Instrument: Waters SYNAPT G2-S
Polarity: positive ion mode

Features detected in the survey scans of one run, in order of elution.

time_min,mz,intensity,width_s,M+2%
12.35,291.157,3.1e2,63,-
12.35,740.751,2.8e2,64,-
12.41,301.076,1.3e3,28,-
12.41,247.166,7.1e2,121,-
12.41,181.110,4.1e2,20,-
12.41,107.967,3.1e2,40,-
12.41,151.097,3.0e2,149,-
12.41,362.149,2.8e2,40,-
12.41,377.208,2.6e2,32,-
12.46,230.248,1.3e3,237,-
12.46,110.072,9.0e2,149,-
12.46,190.134,4.8e2,96,-
12.46,157.084,4.3e2,249,-
12.46,360.363,4.0e2,68,-
12.46,167.118,3.7e2,76,-
12.46,817.674,3.6e2,28,-
12.46,289.068,3.5e2,162,-
12.46,127.087,3.1e2,28,-
12.54,125.107,1.5e3,234,-
12.54,377.121,5.2e2,73,-
12.54,802.795,4.3e2,32,-
12.54,750.783,4.1e2,56,-
12.54,588.806,3.9e2,129,-
12.54,350.264,3.3e2,41,-
12.54,698.774,2.9e2,20,-
12.54,308.207,2.7e2,56,-
12.54,672.769,2.2e2,28,-
12.60,708.510,1.5e3,16,-
12.60,405.172,6.8e2,209,-
12.60,586.004,4.4e2,25,-
12.60,373.221,4.2e2,129,-
12.60,682.791,3.0e2,69,-
12.60,382.318,2.7e2,20,-
12.68,663.450,2.1e3,12,-
12.68,693.350,6.4e2,25,-
12.68,333.095,6.2e2,165,-
12.68,644.697,5.6e2,25,-
12.68,679.005,4.5e2,16,-
12.68,168.113,3.5e2,88,-
12.68,153.113,3.4e2,73,-
